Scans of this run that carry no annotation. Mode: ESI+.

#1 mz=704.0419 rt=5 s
HIGH (over 30%) | 644.0114
MID (5 to 30%) | 645.0104

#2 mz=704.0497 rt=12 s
HIGH (over 30%) | 644.0115
MID (5 to 30%) | 645.0146
LOW (up to 5%) | 602.0233

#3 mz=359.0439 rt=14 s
HIGH (over 30%) | 359.0448
MID (5 to 30%) | 269.0493 / 301.0363 / 199.9906 / 315.0507 / 204.0248 / 114.8949 / 96.9223
LOW (up to 5%) | 255.0373 / 112.8955 / 98.9201 / 90.9785 / 133.0063 / 232.8956

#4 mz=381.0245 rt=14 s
HIGH (over 30%) | 381.0279 / 203.0525
MID (5 to 30%) | 198.8625 / 214.8952 / 80.9482 / 337.0291 / 199.9928 / 149.9977 / 150.9300 / 264.8512 / 324.0226
LOW (up to 5%) | 345.0535 / 216.9623 / 255.0327

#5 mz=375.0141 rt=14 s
HIGH (over 30%) | 375.0153
MID (5 to 30%) | 80.9465 / 140.9003 / 305.0653 / 192.0095
LOW (up to 5%) | 258.9554 / 221.0722 / 239.9823 / 304.8234 / 303.0392 / 258.8154 / 331.0468 / 202.8802 / 215.9961

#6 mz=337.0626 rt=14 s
HIGH (over 30%) | 337.0622
MID (5 to 30%) | 204.0254 / 279.0552 / 203.0747
LOW (up to 5%) | 247.0636 / 138.0522 / 233.0566 / 96.9212 / 154.8814 / 175.0429 / 132.0019 / 293.0703 / 80.9466 / 217.0533

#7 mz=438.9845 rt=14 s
HIGH (over 30%) | 403.0106
MID (5 to 30%) | 404.0087 / 381.0208 / 80.9472 / 399.0004 / 382.0288 / 331.0457 / 256.8211
LOW (up to 5%) | 335.0217 / 294.0004

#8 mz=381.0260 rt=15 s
HIGH (over 30%) | 203.0534 / 381.0276
MID (5 to 30%) | 80.9488 / 135.0026 / 323.0210 / 200.9961 / 198.8551 / 208.8905 / 337.0431 / 207.0138 / 203.0201 / 234.9675 / 256.8111 / 196.8659

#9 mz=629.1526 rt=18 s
HIGH (over 30%) | 337.0612
MID (5 to 30%) | 315.0794 / 338.0652 / 629.1552

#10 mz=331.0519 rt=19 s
HIGH (over 30%) | 331.0522
MID (5 to 30%) | 287.0582 / 269.0450 / 305.0665 / 225.0527 / 243.0693
LOW (up to 5%) | 142.0207 / 306.0616 / 261.0708 / 150.9761 / 149.0690 / 203.0580 / 279.0839 / 251.0270

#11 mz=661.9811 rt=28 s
HIGH (over 30%) | 659.9859 / 622.0253
MID (5 to 30%) | 315.0775 / 369.9985 / 255.0997 / 203.0525 / 496.0141 / 592.9877 / 480.9414 / 542.8192 / 337.0617 / 524.9464 / 659.8562 / 510.4430

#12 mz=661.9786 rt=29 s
HIGH (over 30%) | 659.9863
MID (5 to 30%) | 622.0496 / 622.0159 / 558.0136 / 274.0955 / 478.9568 / 517.5255 / 496.8695 / 541.0818 / 149.0197 / 203.0537 / 315.0836 / 357.9085 / 372.9741

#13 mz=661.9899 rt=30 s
HIGH (over 30%) | 659.9833
MID (5 to 30%) | 315.0808 / 375.0152 / 622.0364 / 315.0533 / 453.0839 / 331.0600 / 203.0450 / 482.9850 / 366.1265 / 480.8981 / 220.0321 / 361.9414 / 396.9413

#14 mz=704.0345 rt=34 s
HIGH (over 30%) | 644.0162
MID (5 to 30%) | 645.0164 / 86.0984 / 203.0596 / 602.0157 / 501.9720 / 369.8054 / 527.0856 / 527.4117
LOW (up to 5%) | 562.0037 / 422.8723 / 643.8810 / 534.9016 / 644.1064

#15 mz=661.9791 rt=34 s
HIGH (over 30%) | 659.9858
MID (5 to 30%) | 315.0783 / 472.9816 / 510.9304 / 386.9879 / 390.9603 / 582.3123 / 587.0005 / 370.9500 / 376.0160 / 497.0291 / 406.9382 / 381.0255 / 612.7721

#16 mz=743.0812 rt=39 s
HIGH (over 30%) | 644.0071
MID (5 to 30%) | 645.0122 / 122.0556 / 582.0251 / 641.0156 / 740.1108 / 494.0439 / 598.4824 / 656.9086 / 698.9443 / 705.9989 / 723.9930 / 197.1014 / 522.8663

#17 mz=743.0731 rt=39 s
HIGH (over 30%) | 644.0071
MID (5 to 30%) | 645.0118 / 122.0576 / 210.0523 / 396.9952 / 518.9218 / 559.5632 / 548.9037
LOW (up to 5%) | 288.9171 / 379.0268 / 686.5202 / 613.0201 / 705.9637 / 611.8630

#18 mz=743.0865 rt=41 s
HIGH (over 30%) | 644.0103
MID (5 to 30%) | 122.0578 / 643.9504 / 646.0185 / 645.0242 / 643.1159 / 210.0390 / 412.9626 / 635.4521 / 126.0365 / 546.1155 / 396.9609 / 606.4695 / 694.1151

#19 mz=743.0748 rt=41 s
HIGH (over 30%) | 644.0148
MID (5 to 30%) | 645.0080 / 122.0565 / 438.8413 / 210.0526 / 665.4235 / 664.2593 / 511.0313 / 353.0311 / 533.9341 / 644.8563 / 644.9142 / 390.8884 / 532.9021

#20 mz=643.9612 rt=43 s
HIGH (over 30%) | 532.0685 / 559.8453 / 602.0137 / 362.6925 / 635.9902 / 410.8698 / 273.9374 / 452.9196 / 600.0637 / 529.0668 / 641.5048 / 353.0221 / 385.1527 / 483.8091

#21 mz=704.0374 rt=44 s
HIGH (over 30%) | 644.0128
MID (5 to 30%) | 645.0110 / 215.0377 / 644.9711 / 401.8207 / 375.0022 / 603.8338 / 650.0144 / 138.9366 / 319.9767 / 590.9894 / 446.8256
LOW (up to 5%) | 217.0003 / 585.1023

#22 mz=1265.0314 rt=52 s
HIGH (over 30%) | 644.0131
MID (5 to 30%) | 645.0064 / 228.0903 / 921.8017 / 886.1461 / 1049.2059 / 1104.5602 / 646.0219 / 805.3178 / 980.9021 / 851.6087 / 1110.4181 / 644.9094 / 788.8416

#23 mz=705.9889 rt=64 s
HIGH (over 30%) | 644.0109
MID (5 to 30%) | 645.0059 / 705.9861 / 213.0023 / 646.0367
LOW (up to 5%) | 646.0135 / 645.5403 / 468.8446 / 643.9424

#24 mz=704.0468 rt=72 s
HIGH (over 30%) | 644.0128
MID (5 to 30%) | 645.0386 / 419.9874
LOW (up to 5%) | 84.0805

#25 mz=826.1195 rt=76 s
HIGH (over 30%) | 622.0278
MID (5 to 30%) | 188.0705 / 644.0079 / 205.0947 / 439.4919 / 710.1348 / 175.0384 / 189.0780 / 738.8354 / 269.9405 / 624.0255 / 679.7710 / 386.9131 / 743.9846

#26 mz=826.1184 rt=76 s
HIGH (over 30%) | 622.0248 / 205.0977
MID (5 to 30%) | 623.0228 / 188.0729 / 206.1001 / 608.2068 / 664.7698 / 468.9097 / 679.9772 / 693.8650 / 581.1463 / 570.9599 / 768.7660 / 601.1918

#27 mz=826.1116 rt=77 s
HIGH (over 30%) | 622.0287 / 205.0983
MID (5 to 30%) | 623.0322 / 188.0703 / 206.0995 / 644.0068 / 204.0536 / 115.0509 / 189.0744
LOW (up to 5%) | 249.0594 / 621.9503 / 622.2715 / 483.5124 / 536.9332

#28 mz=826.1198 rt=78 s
HIGH (over 30%) | 622.0275
MID (5 to 30%) | 205.0967 / 188.0701 / 623.0428 / 644.0064 / 203.0561 / 624.0386
LOW (up to 5%) | 189.0755 / 747.8557

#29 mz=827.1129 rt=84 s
HIGH (over 30%) | 622.0295 / 205.0989
MID (5 to 30%) | 188.0690 / 623.0347 / 146.0612 / 393.9675

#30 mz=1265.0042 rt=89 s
HIGH (over 30%) | 644.0125
MID (5 to 30%) | 645.0182 / 646.0209 / 861.7975 / 989.1439 / 1123.7406 / 627.6889 / 644.9639 / 1010.5252
LOW (up to 5%) | 1027.0170 / 888.1180 / 651.2050

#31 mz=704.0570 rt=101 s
HIGH (over 30%) | 644.0114
MID (5 to 30%) | 645.0162
LOW (up to 5%) | 80.0508 / 569.8591 / 642.8207

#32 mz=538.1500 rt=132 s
HIGH (over 30%) | 198.0565
MID (5 to 30%) | 136.0754 / 165.0650 / 180.0466 / 195.0325 / 151.1022 / 281.0325 / 187.1442 / 296.9215 / 516.9659 / 358.8904 / 81.0323 / 200.0518 / 441.9850

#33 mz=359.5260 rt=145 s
HIGH (over 30%) | 120.0800 / 210.1237 / 353.8549
MID (5 to 30%) | 175.1161 / 322.1871 / 329.6655 / 157.1021 / 254.1609 / 305.1614 / 112.0870 / 355.1986 / 323.1991 / 86.0586 / 195.1113

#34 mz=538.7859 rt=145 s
HIGH (over 30%) | 538.7816
MID (5 to 30%) | 530.2725 / 536.2864 / 377.1844 / 419.2455 / 460.7235 / 352.0681 / 412.2072 / 432.8595 / 458.9007 / 521.2678 / 353.0290 / 360.7093 / 275.0618

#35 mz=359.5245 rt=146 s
HIGH (over 30%) | 210.1230 / 120.0794
MID (5 to 30%) | 322.1860 / 329.6681 / 254.1640 / 315.6730 / 353.8561 / 281.0005 / 175.1174 / 306.6681 / 112.0888 / 280.1597 / 323.1990 / 132.1074

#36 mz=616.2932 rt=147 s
HIGH (over 30%) | 616.3023 / 540.0073 / 477.9851 / 460.1721 / 558.0182 / 469.7242 / 314.9868 / 187.0732 / 274.1040 / 596.9523 / 610.9550 / 576.7433 / 533.1259 / 141.0667

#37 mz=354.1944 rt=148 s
HIGH (over 30%) | 120.0805 / 175.1205
MID (5 to 30%) | 322.1847 / 305.1577 / 348.1920 / 254.1609 / 210.1242 / 293.0106 / 195.1121 / 321.6746 / 217.1324 / 190.0982 / 121.0857 / 285.1829

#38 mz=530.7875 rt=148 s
HIGH (over 30%) | 530.7882
MID (5 to 30%) | 522.2816 / 521.8033
LOW (up to 5%) | 454.8231 / 420.2418 / 452.7364 / 472.2367 / 157.1055 / 188.1479 / 391.1903 / 165.1034 / 456.2422 / 157.1275 / 502.2782

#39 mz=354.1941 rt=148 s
HIGH (over 30%) | 120.0801 / 348.1948
MID (5 to 30%) | 210.1258 / 175.1201 / 322.1861 / 254.1575 / 321.6717 / 157.1088 / 274.1561 / 217.1329 / 305.1589 / 245.1221 / 264.1541 / 349.1874

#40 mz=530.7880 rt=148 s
HIGH (over 30%) | 530.7893
MID (5 to 30%) | 522.2772
LOW (up to 5%) | 175.1192 / 410.9537 / 486.2381 / 522.7611 / 312.6651 / 321.0120 / 486.7436 / 441.9784 / 453.1978 / 157.1075 / 520.9611 / 408.2317

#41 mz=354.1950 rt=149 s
HIGH (over 30%) | 120.0803 / 210.1238
MID (5 to 30%) | 175.1171 / 254.1613 / 321.6759 / 322.1797 / 348.1912 / 195.1114 / 162.1119 / 121.0840 / 264.1569 / 245.1366 / 218.1410 / 305.1556

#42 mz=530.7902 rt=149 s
HIGH (over 30%) | 530.7873
MID (5 to 30%) | 522.2772 / 393.9945 / 157.1080 / 165.0214 / 403.2253 / 384.4007 / 217.1359 / 523.3029 / 102.0537 / 392.8934 / 406.9669 / 430.4323 / 486.1440

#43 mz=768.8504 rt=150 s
HIGH (over 30%) | 768.8508
MID (5 to 30%) | 645.3270 / 574.2911 / 758.4211 / 274.1016 / 302.0952 / 445.2432 / 175.1124 / 632.2182 / 760.3438 / 188.0731 / 480.1694 / 632.2962 / 322.1146

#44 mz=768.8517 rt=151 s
HIGH (over 30%) | 768.8501
MID (5 to 30%) | 675.8184 / 445.2452 / 645.7729 / 765.5505 / 446.2505 / 645.3246 / 244.0885 / 121.0297 / 646.3718 / 645.3526 / 574.2939 / 442.1707 / 567.2014

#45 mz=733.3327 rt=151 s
HIGH (over 30%) | 733.3353 / 136.0755 / 239.1006 / 202.0828
MID (5 to 30%) | 707.1957 / 296.1268 / 240.1316 / 385.7280 / 713.1492 / 240.1048 / 165.0573 / 170.0627 / 645.3103 / 637.6546

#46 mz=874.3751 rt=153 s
HIGH (over 30%) | 874.3835
MID (5 to 30%) | 646.9095 / 298.1427 / 704.5804 / 754.8689 / 274.0932 / 674.3591 / 396.0944 / 856.8422 / 485.2694 / 740.8148 / 807.1552 / 866.8621 / 240.1324

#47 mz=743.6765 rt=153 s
HIGH (over 30%) | 743.6767
MID (5 to 30%) | 240.1311 / 680.3476 / 680.8502 / 737.6732 / 382.1740 / 735.8909 / 337.1484 / 230.0809 / 498.2071
LOW (up to 5%) | 557.1811 / 268.0586 / 616.9705 / 344.1836

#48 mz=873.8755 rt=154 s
HIGH (over 30%) | 873.8759
MID (5 to 30%) | 527.2690 / 337.1423 / 440.2334 / 566.2398 / 644.0020 / 607.9991 / 665.7809 / 865.8769 / 744.0214 / 775.7534 / 504.7936 / 301.1147 / 369.1985

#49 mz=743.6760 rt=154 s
HIGH (over 30%) | 743.6796
MID (5 to 30%) | 737.6752 / 382.1757 / 680.3452 / 738.3324 / 680.8563 / 504.7765 / 182.0795 / 594.2101 / 644.0228 / 240.1326 / 578.3110 / 505.2701 / 741.3013

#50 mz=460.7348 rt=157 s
HIGH (over 30%) | 263.1385
MID (5 to 30%) | 378.1894 / 264.1440 / 350.1612 / 320.6680 / 460.7374 / 382.8769 / 452.2212 / 369.1867 / 166.0919 / 307.1522 / 387.2080 / 115.0849 / 290.1536

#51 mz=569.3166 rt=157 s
HIGH (over 30%) | 569.3143
MID (5 to 30%) | 398.7243 / 431.7404 / 430.9660 / 296.8474 / 448.8756 / 276.9789 / 143.0795 / 503.1607 / 450.9228 / 530.0505 / 201.1197 / 453.0331 / 524.9758

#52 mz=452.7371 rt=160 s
HIGH (over 30%) | 263.1387
MID (5 to 30%) | 452.7347 / 264.1426 / 120.0811 / 370.1962 / 443.7371 / 350.1774 / 312.6649 / 361.1862 / 321.6697
LOW (up to 5%) | 254.1669 / 356.6984 / 370.7106

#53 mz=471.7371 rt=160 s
HIGH (over 30%) | 457.2160 / 86.0963 / 132.1022 / 456.7161 / 216.0943 / 214.9155 / 86.0685 / 324.1451 / 372.9829 / 256.1019 / 403.0620 / 86.0144 / 262.9968 / 370.9021

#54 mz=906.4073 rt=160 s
HIGH (over 30%) | 904.4724
MID (5 to 30%) | 375.1637 / 506.2120 / 376.1791 / 906.4072 / 385.1744 / 357.1615 / 748.3958 / 129.0663 / 240.0940 / 854.1693 / 168.0720 / 665.7516 / 812.3018

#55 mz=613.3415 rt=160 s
HIGH (over 30%) | 613.3394
MID (5 to 30%) | 313.1646 / 527.7465 / 312.1477 / 263.1355 / 515.9382 / 334.1211 / 474.7270 / 275.1216 / 225.0959 / 227.0620 / 392.0931 / 525.2725 / 350.1494

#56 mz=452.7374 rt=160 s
HIGH (over 30%) | 263.1379
MID (5 to 30%) | 452.7384 / 264.1406 / 370.1964 / 361.1889 / 443.7407 / 370.7023 / 120.0800 / 408.2415 / 157.0969 / 444.2362 / 254.1614 / 321.6732
LOW (up to 5%) | 350.1759

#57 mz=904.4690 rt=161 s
HIGH (over 30%) | 904.4701
MID (5 to 30%) | 714.8319 / 543.0116 / 891.1577 / 746.3788 / 666.9629 / 469.2180 / 693.8461 / 474.4030 / 773.3474 / 421.9963 / 485.9332 / 485.1439 / 601.3030

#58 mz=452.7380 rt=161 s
HIGH (over 30%) | 263.1394
MID (5 to 30%) | 370.1976 / 264.1458 / 452.7327 / 350.1666 / 356.2023 / 326.6938 / 321.6733 / 370.7031 / 443.7310 / 195.1096
LOW (up to 5%) | 139.0882 / 263.0403 / 120.0804

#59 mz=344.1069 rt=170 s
HIGH (over 30%) | 344.1049
MID (5 to 30%) | 220.0315 / 304.0226 / 180.0415 / 313.1036 / 266.0858 / 296.1060 / 136.0724 / 301.0624 / 315.0555 / 176.9331 / 312.1312 / 328.0828 / 321.0227

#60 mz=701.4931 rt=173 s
HIGH (over 30%) | 644.0129
MID (5 to 30%) | 701.4991 / 645.0319 / 699.1531 / 183.0780 / 643.9248 / 641.0178 / 456.9001 / 426.2137 / 204.0612
LOW (up to 5%) | 576.7238 / 682.2377 / 181.1086 / 331.0754

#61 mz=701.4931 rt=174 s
HIGH (over 30%) | 644.0086
MID (5 to 30%) | 701.4937 / 644.9976 / 645.0389 / 656.9423 / 545.0526 / 606.9117 / 350.8911 / 619.0258 / 312.8436 / 636.7673 / 600.8888 / 327.0241 / 539.5930

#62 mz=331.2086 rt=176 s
HIGH (over 30%) | 331.2097
MID (5 to 30%) | 290.9434 / 329.1067 / 202.9154 / 281.1185 / 239.1423 / 211.0911 / 297.1685 / 135.1145 / 149.0678 / 261.0359 / 80.9455 / 182.0618 / 227.1756

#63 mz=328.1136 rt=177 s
HIGH (over 30%) | 328.1122
MID (5 to 30%) | 280.1074 / 150.0926 / 294.9023
LOW (up to 5%) | 117.0913 / 241.2265 / 180.0470 / 255.1147 / 238.0748 / 120.0813 / 183.0908 / 286.0031 / 200.9631 / 182.0576

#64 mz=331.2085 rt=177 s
HIGH (over 30%) | 331.2088 / 329.1138
MID (5 to 30%) | 301.1138 / 176.8946 / 85.0262 / 284.9850 / 299.0264 / 137.0100 / 185.1130 / 230.9803 / 220.9677 / 289.9894 / 150.0852 / 243.1212

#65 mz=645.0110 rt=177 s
HIGH (over 30%) | 645.0103 / 485.2353 / 378.8776 / 446.9377 / 120.9855 / 458.8795 / 588.2361 / 437.2675 / 299.1027 / 587.2474 / 603.2183 / 342.7089 / 437.0983 / 358.7856

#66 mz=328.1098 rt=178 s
HIGH (over 30%) | 328.1110
MID (5 to 30%) | 294.1202 / 120.0800 / 295.1302 / 80.9477 / 179.0222 / 296.1420
LOW (up to 5%) | 179.0453 / 215.1467 / 253.1223 / 82.9488 / 175.8450 / 227.0668 / 254.0977

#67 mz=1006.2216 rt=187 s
HIGH (over 30%) | 644.0058
MID (5 to 30%) | 643.1744 / 644.9987 / 538.8940 / 140.0681 / 717.9808 / 243.1173 / 898.1878 / 984.4405 / 803.8360 / 675.9019 / 752.8043 / 832.8702 / 188.1081

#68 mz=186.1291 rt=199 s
HIGH (over 30%) | 163.1170 / 127.0918
MID (5 to 30%) | 181.1290 / 145.1026 / 163.0026 / 84.9601 / 121.0602 / 93.0358 / 169.1249 / 181.9492

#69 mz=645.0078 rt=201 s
HIGH (over 30%) | 292.8321 / 188.1476 / 289.1102 / 424.9185 / 213.9212 / 162.9334 / 294.9030 / 310.8717 / 268.9665 / 388.9450 / 245.1110 / 334.9438 / 352.7852 / 415.1444

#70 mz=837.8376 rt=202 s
HIGH (over 30%) | 343.2099 / 344.2146 / 215.1376 / 187.1456
MID (5 to 30%) | 328.2188 / 427.2938 / 837.8346 / 272.1725 / 376.1811 / 188.1485 / 261.1616 / 217.1363 / 254.1552 / 277.1135

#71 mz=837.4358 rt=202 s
HIGH (over 30%) | 343.2089 / 215.1440 / 328.2272 / 187.1446 / 277.1193 / 217.1371 / 837.4310
MID (5 to 30%) | 272.1689 / 229.1297 / 376.1867 / 201.1250 / 834.4524 / 257.1260 / 795.0309

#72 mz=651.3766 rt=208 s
HIGH (over 30%) | 651.3699
MID (5 to 30%) | 475.3401 / 476.3387 / 366.8615 / 237.0502 / 571.6517 / 123.1153 / 299.1266 / 292.1280 / 175.0042 / 359.0761 / 435.9046 / 648.3897 / 440.3643

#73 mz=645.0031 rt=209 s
HIGH (over 30%) | 313.0179 / 159.1168 / 80.9447 / 451.8867 / 629.2184 / 643.3365 / 231.1489 / 323.0497 / 347.0842 / 83.0204 / 193.0947 / 290.9777 / 584.9145 / 596.9962

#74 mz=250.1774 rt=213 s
HIGH (over 30%) | 250.1747
MID (5 to 30%) | 123.1164 / 83.0203 / 96.9964 / 226.8668 / 222.1509 / 213.9695 / 222.2417 / 190.8504

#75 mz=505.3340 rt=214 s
HIGH (over 30%) | 505.3361
MID (5 to 30%) | 334.9483 / 391.0394 / 249.1294 / 161.1077 / 244.9100 / 467.8148 / 172.8826 / 314.8785 / 337.0740 / 345.1415 / 488.1613 / 182.0814 / 223.0655

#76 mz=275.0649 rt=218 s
HIGH (over 30%) | 275.0645
LOW (up to 5%) | 197.1453 / 196.1387 / 216.8005 / 188.9585 / 204.9957

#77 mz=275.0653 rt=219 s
HIGH (over 30%) | 275.0666
LOW (up to 5%) | 251.0381 / 263.2375 / 257.2736 / 250.3005 / 211.9858 / 216.1254 / 256.2705 / 257.1665 / 270.1968

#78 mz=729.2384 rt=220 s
HIGH (over 30%) | 517.1538 / 499.1436 / 518.1566
MID (5 to 30%) | 500.1463 / 269.0463 / 275.0746 / 519.1581 / 289.0542 / 554.1105 / 535.1661 / 185.0886 / 520.1572
LOW (up to 5%) | 503.1358 / 503.8495

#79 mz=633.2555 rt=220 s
HIGH (over 30%) | 633.2523 / 299.1396
MID (5 to 30%) | 573.0621 / 483.0899 / 429.1648 / 237.2407 / 339.8772 / 373.2001 / 382.1434 / 224.1093 / 275.0733 / 379.0998 / 428.1545 / 516.9738

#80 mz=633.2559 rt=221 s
HIGH (over 30%) | 633.2596 / 299.1406
MID (5 to 30%) | 429.1565 / 589.0417 / 304.0109 / 387.0378 / 595.2614 / 369.1612 / 460.3652 / 512.5012 / 431.2093 / 607.3185 / 257.1330 / 494.1856

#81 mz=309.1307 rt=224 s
HIGH (over 30%) | 309.1306
MID (5 to 30%) | 307.1932 / 293.1355
LOW (up to 5%) | 264.0020 / 201.0645 / 109.0900 / 249.1061 / 259.1428 / 220.0955 / 253.1749 / 144.9167 / 83.0460 / 273.1104 / 226.9314

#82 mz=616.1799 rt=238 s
HIGH (over 30%) | 616.1838 / 393.9646 / 558.0102 / 227.9559 / 317.1096 / 208.9658 / 347.0072 / 211.1478 / 237.1519 / 247.9358 / 363.9839 / 215.9205 / 349.9686 / 570.6590

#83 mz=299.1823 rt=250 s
HIGH (over 30%) | 299.1843
MID (5 to 30%) | 279.1584 / 258.2902 / 215.1004 / 237.1840 / 239.1429 / 283.1168 / 244.0900 / 282.2782

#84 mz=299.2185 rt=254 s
HIGH (over 30%) | 299.2168
MID (5 to 30%) | 197.1589 / 265.1276 / 215.1224 / 294.9673 / 243.1385 / 213.1634 / 281.0538 / 165.1666 / 195.1328 / 268.9942 / 237.1886

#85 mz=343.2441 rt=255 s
HIGH (over 30%) | 343.2463
MID (5 to 30%) | 163.0741 / 282.0496 / 213.0199 / 216.9165 / 193.0349 / 341.2537 / 213.1327 / 205.1013 / 137.9229 / 107.0390 / 136.9596

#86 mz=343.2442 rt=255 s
HIGH (over 30%) | 343.2473
MID (5 to 30%) | 291.2654 / 249.2571 / 229.9867 / 180.9335 / 283.9738 / 299.8667
LOW (up to 5%) | 281.2834

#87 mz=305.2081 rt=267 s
HIGH (over 30%) | 305.2082
MID (5 to 30%) | 97.8534 / 303.2291 / 219.0207 / 283.1781 / 212.9711 / 243.1026 / 279.1663 / 196.8947 / 266.8944

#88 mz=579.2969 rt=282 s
HIGH (over 30%) | 301.1415
MID (5 to 30%) | 264.2724 / 541.2823 / 510.9621 / 304.1120 / 460.1575 / 207.0565 / 249.1408 / 519.7756 / 510.1714 / 541.1885 / 302.1405 / 459.3300 / 241.1969

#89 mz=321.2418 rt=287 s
HIGH (over 30%) | 321.2377
MID (5 to 30%) | 319.2205 / 298.6888 / 277.7257 / 319.1923
LOW (up to 5%) | 181.1989 / 319.1299

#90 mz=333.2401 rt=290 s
HIGH (over 30%) | 333.2401
MID (5 to 30%) | 240.2693 / 289.1376 / 161.1367 / 200.8521 / 258.8503 / 331.2150 / 173.1369 / 187.0027 / 312.8717 / 331.2705
LOW (up to 5%) | 95.0831 / 331.3050

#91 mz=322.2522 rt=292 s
HIGH (over 30%) | 150.0630 / 202.1118 / 217.1228 / 307.2630 / 238.8667 / 267.1115 / 123.1183 / 261.2777

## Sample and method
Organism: Homo sapiens
Mass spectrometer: maXis
Preparation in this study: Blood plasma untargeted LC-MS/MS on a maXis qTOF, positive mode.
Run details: material: blood plasma; time: 360 min after dosing; clinical group: after antibiotics; treatment: probe drugs (omeprazole, dextromethorphan, caffeine, midazolam); method: LC-MS/MS positive mode maXis
Study: INN - Drug Metabolism Blood
MassIVE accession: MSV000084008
